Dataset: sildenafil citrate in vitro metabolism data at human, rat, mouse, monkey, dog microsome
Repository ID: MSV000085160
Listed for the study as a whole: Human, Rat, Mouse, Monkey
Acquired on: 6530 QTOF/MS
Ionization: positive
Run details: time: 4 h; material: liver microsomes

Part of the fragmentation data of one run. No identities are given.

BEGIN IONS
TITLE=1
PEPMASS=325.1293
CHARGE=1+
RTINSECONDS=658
101.0007 101
124.9412 60
156.8646 45
157.8997 70
175.0608 66
178.9061 55
180.9263 54
184.8989 44
186.9193 150
190.9145 47
195.8709 118
196.9613 47
202.9086 999
220.9200 275
227.8691 47
238.8689 120
244.8803 62
262.8906 41
END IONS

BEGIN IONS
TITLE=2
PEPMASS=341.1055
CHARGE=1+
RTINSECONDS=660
106.0643 310
122.8750 138
140.9909 212
143.8977 114
178.9428 382
181.9355 154
184.9020 855
190.9462 156
194.8778 427
196.8726 111
198.9321 156
202.9098 807
220.9217 999
221.0709 150
222.0008 146
222.9241 399
228.9037 156
262.8956 314
END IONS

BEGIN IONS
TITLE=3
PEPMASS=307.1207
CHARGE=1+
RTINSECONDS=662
103.0501 422
119.0125 211
124.9801 162
129.0345 155
133.0593 314
142.9473 193
146.0342 180
152.9086 309
153.0013 152
184.8999 338
189.0580 392
202.9093 999
211.0763 144
214.0608 249
217.0572 159
229.0554 346
241.0538 224
244.8732 149
END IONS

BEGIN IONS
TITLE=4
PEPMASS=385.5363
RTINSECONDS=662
129.1037 229
136.0599 619
139.9108 308
150.0504 999
167.0747 294
198.0106 414
203.0773 312
213.8858 343
220.9157 324
221.0996 228
231.8495 390
238.8471 236
240.8595 312
240.8979 337
258.8661 455
280.8873 237
282.9092 300
287.8494 390
END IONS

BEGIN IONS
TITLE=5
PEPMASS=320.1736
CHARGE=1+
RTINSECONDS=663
102.9461 397
112.9846 301
126.8764 229
132.8905 223
151.9012 273
155.0273 297
156.9588 174
162.9007 325
181.0935 277
182.9054 323
184.9048 206
202.0261 184
202.9084 999
208.9515 540
224.1037 500
242.8840 330
244.8753 434
257.0809 220
END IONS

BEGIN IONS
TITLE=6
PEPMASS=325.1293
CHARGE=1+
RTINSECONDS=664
100.9640 56
101.0475 73
105.0705 83
107.0874 132
120.9502 113
123.0782 57
130.9765 199
147.9214 58
147.9803 62
167.9990 86
178.9473 85
184.9007 52
199.0215 63
202.9086 999
214.9827 75
220.9219 270
240.8669 120
264.8760 263
END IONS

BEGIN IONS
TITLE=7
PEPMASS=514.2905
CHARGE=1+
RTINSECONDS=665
101.0454 168
133.0856 125
202.0689 215
256.9963 334
280.8064 106
296.8457 125
302.9081 283
323.3748 100
342.8195 125
344.9072 134
350.9071 999
352.9018 253
390.1664 169
395.8514 208
396.8474 108
413.7879 171
420.7356 96
458.0280 172
END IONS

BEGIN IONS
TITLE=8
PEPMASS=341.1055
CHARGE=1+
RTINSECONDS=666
124.9355 74
126.8814 97
140.9477 334
142.8907 186
160.9117 177
178.9416 112
180.9323 77
184.9008 599
188.8831 187
189.9242 129
194.9972 90
202.9088 999
204.9228 91
207.0296 179
220.9200 125
237.8929 74
248.9829 83
280.8507 189
END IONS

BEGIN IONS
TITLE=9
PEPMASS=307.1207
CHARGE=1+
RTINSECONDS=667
122.9415 303
126.0000 169
133.0694 163
134.0542 187
136.0587 134
136.9193 148
140.9534 193
144.0344 151
144.9473 182
160.9181 203
161.0566 162
172.1203 138
177.0965 229
184.9000 245
189.0643 232
202.0247 160
202.9093 999
229.0484 398
END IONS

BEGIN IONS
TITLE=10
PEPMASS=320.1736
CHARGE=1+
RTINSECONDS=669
100.0463 817
121.9605 324
121.9880 445
137.0747 284
168.8966 570
178.9545 618
182.9083 794
184.8996 999
192.8810 344
196.9625 656
198.9311 969
200.9277 599
202.9131 985
214.9102 958
217.0839 922
220.9384 320
228.0531 277
244.8898 309
END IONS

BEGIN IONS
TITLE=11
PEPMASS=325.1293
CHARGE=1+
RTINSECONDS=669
106.9863 66
109.0098 449
119.8443 81
122.9489 224
138.9566 106
144.9943 123
155.8664 106
160.9624 95
171.8715 92
176.8905 232
184.8971 201
186.9020 70
202.9103 999
204.9199 95
206.8904 147
220.9222 293
232.8650 98
262.8893 57
END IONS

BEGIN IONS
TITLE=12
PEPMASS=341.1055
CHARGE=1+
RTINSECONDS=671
112.8944 57
115.0603 162
141.9105 154
167.0670 252
168.9700 415
182.9119 208
184.8965 140
194.8526 88
196.9074 390
202.9104 787
202.9518 316
208.8714 80
219.8787 182
220.9187 999
221.8086 52
221.8720 288
238.8926 363
283.0765 52
END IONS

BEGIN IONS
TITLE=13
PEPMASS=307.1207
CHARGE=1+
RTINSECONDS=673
115.0561 704
118.0422 642
120.0830 354
136.0610 425
147.9603 502
161.0596 983
162.0621 558
165.9176 462
171.0427 833
180.0477 377
182.9070 511
184.8939 432
202.0236 685
202.9115 561
214.0605 999
214.8546 456
217.0492 683
229.0481 842
END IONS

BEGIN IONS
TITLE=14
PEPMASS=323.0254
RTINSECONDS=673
107.0504 191
114.9983 347
128.0643 163
135.0246 258
140.9517 205
146.0309 104
150.0535 208
159.0813 239
184.8975 176
189.8810 174
202.0345 270
202.9088 999
212.0768 112
212.8884 159
217.0472 117
220.9177 105
244.8774 191
260.8877 112
END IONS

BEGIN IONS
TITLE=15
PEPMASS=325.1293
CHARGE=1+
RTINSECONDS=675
113.0607 63
120.9539 63
127.8677 92
128.8698 119
147.0703 53
160.9565 80
172.9313 178
176.9626 67
184.8940 165
186.9134 72
196.9573 71
197.8484 92
197.9870 41
202.9111 999
220.9151 134
235.9391 67
274.8430 56
325.1306 40
END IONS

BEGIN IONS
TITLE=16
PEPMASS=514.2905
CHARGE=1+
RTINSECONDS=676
112.0198 102
129.9491 95
136.0620 999
183.0344 112
205.1280 450
215.1436 486
277.1358 731
292.7502 101
303.0109 322
303.0930 139
306.3642 222
308.0940 227
308.9041 222
309.9734 117
336.8462 471
344.8326 94
350.8638 460
385.4467 124
END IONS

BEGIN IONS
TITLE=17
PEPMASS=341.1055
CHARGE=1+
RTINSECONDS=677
109.9726 110
130.0779 99
136.9221 221
139.0148 603
160.0846 253
160.9803 193
180.9302 395
202.9079 999
204.2411 163
204.8525 361
204.9190 460
220.9155 886
221.8930 253
224.8645 554
242.8698 204
264.8853 401
265.1268 116
303.0437 172
END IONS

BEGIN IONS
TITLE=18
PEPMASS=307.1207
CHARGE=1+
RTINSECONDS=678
115.0517 304
144.9139 701
156.9581 207
161.0589 477
162.0541 365
170.9622 315
173.9115 276
174.0354 225
184.8994 999
187.0668 640
189.0587 448
202.0233 278
202.9079 664
217.0489 375
220.0578 236
220.9289 330
229.0494 203
230.0488 531
END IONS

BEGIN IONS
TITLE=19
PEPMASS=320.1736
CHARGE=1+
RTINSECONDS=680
100.0483 477
100.9135 220
102.9468 480
108.9680 477
121.0651 578
140.9596 779
150.9251 665
157.8765 893
162.1228 418
168.9017 466
171.0648 578
174.9626 523
184.9014 778
198.9203 392
202.9183 999
216.9234 695
217.0506 462
244.8932 295
END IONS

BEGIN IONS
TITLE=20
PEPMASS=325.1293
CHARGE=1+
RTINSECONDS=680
108.0794 107
127.8763 142
140.9095 153
158.8758 66
160.9687 134
172.9647 238
173.9220 90
176.8948 109
180.9282 64
182.9241 301
186.9081 124
192.9333 82
202.9106 999
203.9415 63
220.9212 143
222.9220 110
232.8659 90
305.8476 128
END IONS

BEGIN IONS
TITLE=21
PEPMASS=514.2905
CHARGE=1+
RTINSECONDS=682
101.0450 261
117.0582 508
117.0963 79
202.9244 213
214.0845 81
219.1184 166
224.1773 78
261.9341 268
276.7176 99
322.8184 124
325.9020 143
341.8875 999
352.2918 100
352.9425 211
396.8229 330
421.8089 212
424.8808 69
492.1834 78
END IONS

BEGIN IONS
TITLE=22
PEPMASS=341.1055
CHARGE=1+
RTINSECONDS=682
107.9619 141
120.9474 141
134.9172 190
159.0844 240
161.9327 87
163.0477 80
174.9751 144
182.8925 168
196.9708 243
198.8803 75
200.9307 194
202.9144 999
204.9034 264
220.9203 180
234.8568 101
252.9767 77
258.8979 197
263.8318 80
END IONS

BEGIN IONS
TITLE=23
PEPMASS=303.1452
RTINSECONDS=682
100.9268 866
114.9697 609
123.0825 999
153.0830 914
157.9618 482
158.0602 688
163.0346 462
164.9636 434
169.9614 779
174.9608 900
177.9137 628
181.0616 924
186.9222 804
189.0889 644
196.9302 862
198.8909 850
243.0826 480
246.8013 725
END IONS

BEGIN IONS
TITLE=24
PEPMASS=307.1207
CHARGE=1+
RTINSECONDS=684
101.9631 363
105.0686 794
115.9359 609
118.0426 510
135.8792 366
140.9576 507
146.0341 711
161.0602 903
174.0195 945
184.8983 494
202.0272 628
202.9130 999
211.0198 460
214.0260 390
217.0477 673
229.0456 910
230.0495 450
246.8826 369
END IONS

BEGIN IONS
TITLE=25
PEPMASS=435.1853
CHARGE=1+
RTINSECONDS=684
120.0720 224
136.0567 147
173.0464 140
200.8871 196
254.0812 256
254.1172 195
255.1226 282
256.1212 157
258.8663 140
282.1078 250
283.1141 999
284.1274 147
285.1306 147
296.1299 133
297.1343 135
300.1289 260
312.1561 193
364.1013 235
END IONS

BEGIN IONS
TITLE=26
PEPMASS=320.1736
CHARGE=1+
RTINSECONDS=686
100.0456 999
100.9261 161
101.0558 88
118.9157 170
118.9368 91
122.9472 124
125.0588 133
129.8851 314
132.9133 159
136.0781 324
140.9133 636
146.0882 156
152.9040 136
157.9522 154
184.8998 479
202.9092 291
208.9991 140
214.8704 109
END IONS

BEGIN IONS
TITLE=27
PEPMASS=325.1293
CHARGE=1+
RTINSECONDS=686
131.9186 329
133.9832 294
148.9616 425
155.0914 127
155.8884 450
170.8688 237
171.8592 236
173.1248 281
181.9810 357
183.9065 185
202.9077 999
214.8456 411
220.8689 151
220.9235 193
222.9141 142
230.0623 451
244.8794 220
251.0069 133
END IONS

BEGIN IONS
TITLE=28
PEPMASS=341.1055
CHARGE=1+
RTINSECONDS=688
104.9383 267
119.0353 207
122.0650 198
132.9161 195
136.9317 222
141.9342 149
159.9022 453
162.9571 218
184.9051 122
190.9900 213
202.9115 999
203.1866 159
207.8777 169
220.9258 618
264.8998 189
279.0091 263
284.8636 161
292.9279 360
END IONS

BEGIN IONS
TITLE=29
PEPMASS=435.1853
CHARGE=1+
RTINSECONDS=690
136.0549 49
166.0957 60
239.0966 47
254.0815 193
255.1176 136
256.1052 41
267.1245 50
269.1354 38
278.1188 84
282.1033 41
283.1205 999
284.1242 160
285.1328 76
299.1193 139
311.1596 65
312.1552 78
331.0833 36
377.1213 46
END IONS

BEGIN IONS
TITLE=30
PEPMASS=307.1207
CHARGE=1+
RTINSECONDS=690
102.9298 318
103.9535 281
122.9429 353
129.0022 295
133.0667 323
146.0303 318
147.0437 282
149.0289 306
152.9097 394
161.0602 814
175.0281 463
189.0582 279
200.9339 330
202.0187 567
202.9148 310
214.0189 313
217.0530 999
242.0626 306
END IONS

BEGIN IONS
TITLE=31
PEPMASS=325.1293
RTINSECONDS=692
104.9597 110
130.0175 35
140.9188 119
140.9532 219
162.9236 172
165.0458 49
175.9844 132
178.8952 93
184.9107 76
188.9387 71
192.8741 70
200.9208 100
201.9019 253
202.9100 999
203.0089 39
214.8669 95
220.9177 309
262.9829 64
END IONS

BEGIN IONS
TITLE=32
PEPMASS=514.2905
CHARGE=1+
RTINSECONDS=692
100.0433 999
100.0704 243
167.0380 479
169.8936 298
169.9363 149
184.9826 153
254.9199 188
277.8083 256
289.1487 236
302.1113 365
312.0672 190
331.8183 644
331.8734 237
354.7901 231
391.8074 527
396.8479 305
409.4394 300
434.8475 564
END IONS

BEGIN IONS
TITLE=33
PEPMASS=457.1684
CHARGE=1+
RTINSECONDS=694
105.0303 369
130.0703 173
136.0578 798
200.9184 370
214.0793 306
217.0532 574
276.1319 148
278.9007 216
282.8857 999
284.8040 467
284.9072 557
288.0670 204
310.9283 335
312.8085 264
322.8420 655
348.0381 548
362.8153 340
377.1785 163
END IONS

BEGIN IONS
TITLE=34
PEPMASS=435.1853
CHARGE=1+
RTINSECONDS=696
166.0975 56
226.0873 31
240.1031 27
253.0730 45
254.0831 152
255.1239 139
256.1130 27
282.1126 43
283.1214 999
284.1254 232
285.1308 58
299.1158 117
300.1234 37
311.1524 95
312.1591 75
313.1632 35
331.0901 48
332.0946 40
END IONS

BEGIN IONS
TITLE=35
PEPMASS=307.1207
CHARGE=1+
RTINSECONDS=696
105.0675 259
113.0480 172
116.0651 212
118.0422 323
135.0433 245
143.0481 190
146.0334 386
160.9622 248
161.0577 804
162.0611 426
178.0043 288
184.9017 459
186.0370 283
187.0693 169
202.0252 219
202.9082 999
202.9873 262
217.0481 466
END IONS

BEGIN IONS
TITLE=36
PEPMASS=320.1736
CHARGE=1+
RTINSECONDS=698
100.0484 789
102.9397 214
112.9686 237
114.9990 172
118.9206 318
121.0576 222
124.9365 115
132.9221 355
154.9412 170
158.9218 366
159.9013 203
160.9548 115
178.9818 171
189.0580 209
202.0325 232
202.9098 999
203.0290 296
314.7531 175
END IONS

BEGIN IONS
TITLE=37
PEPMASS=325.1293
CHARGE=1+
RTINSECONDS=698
100.0516 72
125.0298 106
130.9796 43
133.0964 38
134.0974 84
137.0679 71
138.9724 97
139.9183 76
151.0638 79
189.0509 59
195.8882 93
196.9658 444
200.9162 48
201.9175 57
202.9095 999
204.9201 235
244.8759 157
248.9110 80
END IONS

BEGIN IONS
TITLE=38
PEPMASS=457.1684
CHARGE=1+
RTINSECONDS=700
145.1316 209
178.0718 224
209.9195 999
214.9413 319
218.0553 157
226.8503 565
243.9919 153
261.1673 667
280.9052 534
294.9273 346
297.9944 230
301.8724 437
302.8876 410
312.0494 250
331.9618 274
336.7161 157
346.8386 447
429.9793 411
END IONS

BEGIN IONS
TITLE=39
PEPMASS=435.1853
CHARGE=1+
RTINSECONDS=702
166.0968 44
226.0861 29
227.0955 29
239.0901 27
253.0819 41
254.0825 173
255.1203 129
256.1084 46
282.1123 65
283.1214 999
284.1256 239
285.1295 51
299.1164 118
300.1214 35
311.1546 110
312.1589 79
331.0896 51
364.1091 29
END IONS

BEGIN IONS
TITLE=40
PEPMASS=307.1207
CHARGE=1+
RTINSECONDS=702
118.0427 308
119.0374 327
120.0511 189
128.9393 223
133.0651 275
146.0371 595
156.0569 164
156.9503 303
161.0625 397
167.9367 264
174.0298 224
186.9180 189
202.0255 316
202.9117 508
214.0315 210
214.0652 172
217.0502 999
220.9247 181
END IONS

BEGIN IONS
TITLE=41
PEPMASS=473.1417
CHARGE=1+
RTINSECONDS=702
124.0657 114
136.0605 999
167.0801 477
178.1988 124
255.0220 105
270.1050 169
287.9951 128
298.8351 442
298.9384 522
302.9930 296
319.0043 139
322.0894 104
325.9246 192
326.8749 120
344.3420 165
351.8158 210
406.6628 124
455.1199 124
END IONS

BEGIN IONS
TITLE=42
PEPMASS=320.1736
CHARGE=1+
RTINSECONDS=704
100.0460 925
101.0456 175
122.9505 365
131.0554 276
141.9122 302
143.9244 345
159.9176 188
174.9632 999
182.9095 245
186.9169 601
198.9146 369
200.9291 371
201.0630 201
202.0770 699
202.9065 976
220.9933 435
262.8851 296
268.0997 256
END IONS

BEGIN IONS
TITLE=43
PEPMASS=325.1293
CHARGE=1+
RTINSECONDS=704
100.9454 111
111.9612 212
125.0074 125
136.0566 159
137.0430 198
144.9190 192
150.9635 133
176.9491 208
178.9493 299
180.8962 122
182.9818 154
192.8741 228
196.9145 115
200.9176 131
202.9096 999
222.9107 235
256.8276 123
310.0368 149
END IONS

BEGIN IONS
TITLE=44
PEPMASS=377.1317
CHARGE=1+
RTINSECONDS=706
120.0186 222
136.0650 172
137.0525 168
148.9556 123
157.8849 173
166.0956 273
186.0852 128
200.0175 169
213.0819 183
237.0869 155
241.0763 143
255.1071 372
282.1115 245
282.8878 197
283.1165 777
284.1289 999
285.1270 215
312.1555 234
END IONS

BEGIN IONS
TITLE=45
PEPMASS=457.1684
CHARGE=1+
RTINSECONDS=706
109.0243 451
115.0566 323
122.0672 539
183.0787 582
197.1088 770
216.9073 160
253.8795 999
260.8492 203
263.1283 152
263.8754 313
286.1074 559
300.3485 440
306.8403 206
306.9914 151
307.9220 225
311.0063 141
333.8554 141
380.8347 171
END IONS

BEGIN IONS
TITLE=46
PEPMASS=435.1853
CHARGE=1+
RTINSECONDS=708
166.0989 48
226.0865 50
227.0974 41
239.0944 51
253.0766 45
254.0829 156
255.1241 128
256.1185 54
267.1096 53
282.1124 58
283.1218 999
284.1263 251
285.1331 81
299.1141 140
311.1552 85
312.1597 123
313.1677 46
377.1213 34
END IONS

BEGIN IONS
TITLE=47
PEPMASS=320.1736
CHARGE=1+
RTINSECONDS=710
100.0474 873
100.9903 557
101.0425 185
102.9104 232
104.9919 183
121.9517 192
124.9590 582
140.0336 300
140.9523 328
157.0664 383
166.9793 353
182.9057 985
184.9080 319
188.9132 471
189.0556 567
202.9070 999
220.9247 463
294.0163 205
END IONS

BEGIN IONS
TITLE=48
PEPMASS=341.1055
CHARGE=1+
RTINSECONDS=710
100.9474 246
104.9977 346
106.9403 360
118.9168 413
122.0950 235
164.9566 542
168.8956 316
170.9267 357
181.0814 170
184.9031 145
196.9210 170
196.9632 114
202.9066 999
205.2376 126
214.8944 182
218.9397 359
220.9222 316
262.8395 200
END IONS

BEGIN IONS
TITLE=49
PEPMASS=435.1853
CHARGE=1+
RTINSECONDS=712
166.0989 67
215.0997 34
225.0768 47
229.1278 30
254.0804 199
255.1269 104
256.0939 44
267.1043 40
279.1183 36
282.1138 40
283.1203 999
284.1255 270
299.1103 119
300.1179 35
311.1523 68
312.1627 58
331.0966 40
332.0863 60
END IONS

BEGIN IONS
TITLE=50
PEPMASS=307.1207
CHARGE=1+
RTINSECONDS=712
101.0572 132
103.0595 146
106.0090 165
106.0729 233
118.0453 254
121.0249 116
146.0372 320
147.0520 164
161.0616 558
174.0308 124
184.8984 240
186.0266 108
202.0271 445
202.9151 215
203.0334 113
215.0615 134
217.0501 999
220.9140 142
END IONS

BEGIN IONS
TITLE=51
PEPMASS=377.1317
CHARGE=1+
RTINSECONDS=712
116.9723 112
136.0548 466
142.9206 138
157.0104 120
166.0975 265
185.0665 217
186.9583 113
198.9589 191
209.9641 208
226.8714 129
227.0832 120
228.0901 169
232.8769 140
255.1129 354
256.1075 243
267.1109 188
283.1146 207
284.1261 999
END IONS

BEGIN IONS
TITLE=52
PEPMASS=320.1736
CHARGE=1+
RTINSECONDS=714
100.0472 999
103.9507 399
111.9847 267
115.0545 183
122.9491 270
125.0564 160
129.0446 315
136.0617 590
144.9265 502
170.0754 274
186.9154 328
200.9277 323
202.9082 257
203.0380 538
205.9426 310
214.8542 219
220.9173 189
228.1123 162
END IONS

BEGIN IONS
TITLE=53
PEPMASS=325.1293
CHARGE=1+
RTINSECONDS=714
108.9647 142
116.9689 102
120.9527 285
127.8771 99
140.9627 246
144.9413 337
150.9689 127
158.8718 151
160.9386 111
170.8646 159
184.9025 160
197.0823 276
202.9102 999
209.8663 450
220.9188 418
228.8796 135
244.8753 178
244.9357 143
END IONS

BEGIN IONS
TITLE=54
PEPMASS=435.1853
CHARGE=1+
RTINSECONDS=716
147.0613 41
166.0929 68
177.0002 47
214.0996 42
225.0833 65
227.1166 42
237.0870 62
239.0971 76
254.1184 53
255.1236 160
267.1235 121
283.1230 999
284.1265 170
296.1289 58
299.1150 93
311.1542 41
319.1344 56
331.0958 106
END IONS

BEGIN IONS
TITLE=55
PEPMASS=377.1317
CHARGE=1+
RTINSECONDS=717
120.0411 275
120.9497 186
136.9291 249
166.0983 529
181.9167 233
198.9813 175
226.9507 183
228.0951 314
238.0897 220
246.0539 193
255.1255 780
256.1039 211
283.1167 356
284.1319 999
285.1292 858
302.8544 326
312.1597 170
331.0855 350
END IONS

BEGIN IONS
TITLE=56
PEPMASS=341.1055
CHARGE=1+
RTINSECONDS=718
135.9851 48
138.9642 454
144.9428 84
156.8913 44
174.1071 90
177.9144 183
184.9038 382
190.9427 41
194.9230 141
202.9061 999
206.8855 625
207.0595 41
219.0840 194
220.9164 834
221.0920 51
226.9725 43
242.8925 139
245.8753 120
END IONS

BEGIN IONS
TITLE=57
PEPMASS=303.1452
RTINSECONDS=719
101.0313 394
105.9507 265
108.9661 280
111.9710 309
112.9669 999
113.8818 257
118.9239 460
120.9552 427
133.9154 268
141.9111 450
144.9094 406
168.9223 917
182.9101 514
198.9921 186
217.0456 618
229.0594 521
276.9265 185
277.8255 371
END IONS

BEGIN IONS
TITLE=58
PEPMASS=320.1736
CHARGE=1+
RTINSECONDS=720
100.0468 440
100.9548 370
102.9619 473
105.0109 686
116.9676 478
118.9190 537
147.9276 575
156.9573 433
159.8966 999
169.0513 298
169.9429 378
172.9543 612
188.9331 348
190.9432 405
202.9104 853
204.8648 398
216.9385 710
220.9270 739
END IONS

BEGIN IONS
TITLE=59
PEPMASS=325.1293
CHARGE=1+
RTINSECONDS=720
102.9434 191
107.0839 214
108.0893 66
120.9581 109
124.9410 80
128.9473 72
139.9175 157
152.9872 50
154.8705 50
159.0667 100
184.8924 150
190.9095 46
191.8817 149
202.8544 119
202.9109 999
203.0838 48
220.9226 534
314.8304 128
END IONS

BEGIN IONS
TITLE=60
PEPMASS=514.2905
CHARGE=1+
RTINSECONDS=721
100.0484 999
117.0571 290
164.0837 509
189.1227 259
194.9418 168
195.0803 621
203.9178 218
257.0745 230
267.8461 256
286.1292 123
301.7329 167
325.8579 379
329.8085 140
342.8012 464
362.8473 339
372.7515 325
396.8297 131
404.2222 938
END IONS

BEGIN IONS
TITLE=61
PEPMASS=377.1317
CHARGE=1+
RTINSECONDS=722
136.0503 419
153.0562 205
167.9753 222
171.0769 174
184.0940 370
184.9419 197
202.9118 304
225.1189 207
227.1019 222
255.1162 602
255.8635 184
256.0963 284
260.9067 170
269.1077 272
283.1217 512
284.1288 999
312.1579 470
331.0859 227
END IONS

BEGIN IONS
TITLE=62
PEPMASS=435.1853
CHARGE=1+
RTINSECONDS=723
166.0898 97
220.1321 71
239.1230 103
243.9944 97
244.8584 58
255.1330 160
266.0984 206
267.1016 56
270.1140 60
274.9088 66
283.1216 999
284.1191 126
285.0953 76
286.1412 69
292.8570 59
331.0738 154
341.1287 181
392.1346 62
END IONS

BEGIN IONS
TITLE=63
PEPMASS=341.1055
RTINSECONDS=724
104.0615 143
112.1132 178
124.9438 234
166.9572 274
170.0943 131
179.0063 218
180.9313 175
184.8993 204
188.9237 186
190.8470 248
193.9461 139
196.9062 172
202.9113 999
204.9196 152
220.9244 648
248.8482 169
248.8842 160
254.0631 137
END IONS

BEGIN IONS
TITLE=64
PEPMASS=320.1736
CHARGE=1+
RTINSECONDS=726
100.0453 139
100.9218 153
101.0450 275
122.9493 181
123.0573 239
134.9758 84
136.0619 193
139.0303 93
146.9321 240
146.9722 151
173.8792 107
175.0792 107
182.9277 140
202.9090 999
213.0583 86
218.0980 273
220.9169 399
251.9863 107
END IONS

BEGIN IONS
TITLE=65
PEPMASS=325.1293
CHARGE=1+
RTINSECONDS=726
100.9712 36
113.9949 63
123.0836 88
134.9148 41
140.9470 138
170.8628 45
176.9328 206
183.9805 92
186.9084 242
190.9235 68
190.9816 54
196.9612 127
202.9093 999
215.8596 41
220.9236 92
220.9963 40
232.8766 73
262.8815 39
END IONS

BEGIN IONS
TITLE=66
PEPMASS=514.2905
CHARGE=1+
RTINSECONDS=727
119.0825 389
127.0776 999
213.9794 153
277.0187 268
293.8008 170
303.7929 380
318.8369 213
331.8353 310
343.9015 162
350.7612 551
352.8640 144
359.0960 167
365.7583 305
382.7599 185
399.7351 288
409.7635 691
416.9322 134
454.7575 150
END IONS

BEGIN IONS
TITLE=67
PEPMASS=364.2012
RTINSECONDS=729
100.0471 999
136.0604 329
138.9757 355
144.9408 449
157.8973 253
158.8705 189
160.9056 117
186.0887 428
197.9482 482
199.8901 161
204.8979 131
220.9226 182
221.0146 156
230.8654 216
256.9338 234
284.8379 328
288.8597 215
354.1591 199
END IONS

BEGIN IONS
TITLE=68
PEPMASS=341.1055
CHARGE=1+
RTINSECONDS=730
105.0656 220
118.0646 421
132.0260 189
134.9113 271
137.0531 281
138.9521 241
145.0941 199
147.0511 219
153.8881 999
156.9513 284
174.0050 343
177.9076 795
196.9673 404
202.8548 212
202.9019 730
220.9234 638
234.9378 306
325.8285 190
END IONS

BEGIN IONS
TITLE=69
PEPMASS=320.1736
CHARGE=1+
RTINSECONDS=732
100.0436 513
103.0528 397
108.9593 355
116.0523 249
143.0228 185
146.8294 250
158.0863 552
163.1069 267
170.9332 211
172.9376 366
176.9048 628
184.9037 580
186.9147 344
192.9744 294
200.9224 999
202.9121 755
205.0487 298
220.9191 181
END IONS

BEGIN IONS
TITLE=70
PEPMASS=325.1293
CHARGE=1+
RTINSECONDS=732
113.0188 106
116.9667 176
123.0246 74
126.8812 164
129.0347 233
138.9240 124
140.9633 180
151.9062 245
153.0241 124
171.8661 73
176.9632 79
184.8916 230
202.9081 999
204.9215 200
220.9174 357
232.8754 205
238.8725 147
262.8751 107
END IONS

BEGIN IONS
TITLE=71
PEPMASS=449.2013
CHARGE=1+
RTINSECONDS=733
123.0842 151
155.0895 130
188.0627 92
254.0802 167
255.0813 249
264.8915 210
268.8717 277
283.1251 999
284.1268 528
298.8954 141
299.1091 175
301.9180 200
311.1472 188
312.1602 211
313.1638 87
314.8456 93
331.0808 133
364.1151 114
END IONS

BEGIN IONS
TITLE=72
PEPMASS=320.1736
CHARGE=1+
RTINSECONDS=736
100.0470 261
104.9337 84
105.0139 368
114.9973 266
142.9431 180
151.9081 274
168.9086 101
180.9194 187
184.8907 127
188.9398 111
199.9771 323
200.9989 87
202.9097 999
224.8805 91
264.8673 385
285.8121 149
292.0001 300
303.7234 75
END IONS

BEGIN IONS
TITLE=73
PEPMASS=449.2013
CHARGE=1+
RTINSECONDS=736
166.0973 85
175.0593 35
254.0831 228
255.1166 110
256.1054 46
257.1429 39
269.1267 45
282.1099 35
283.1197 999
284.1271 426
285.1336 37
296.1225 59
299.1151 180
311.1498 151
312.1636 230
313.1664 60
320.0583 39
331.0924 113
END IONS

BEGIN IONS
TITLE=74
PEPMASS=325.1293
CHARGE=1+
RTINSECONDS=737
120.9592 112
130.1536 66
133.0998 194
143.9148 135
147.9960 58
176.8884 158
176.9539 110
178.9584 175
184.1129 83
189.9379 135
192.9402 146
194.8896 52
202.9110 999
203.8874 253
208.9148 50
210.8779 94
220.9146 220
243.9389 119
END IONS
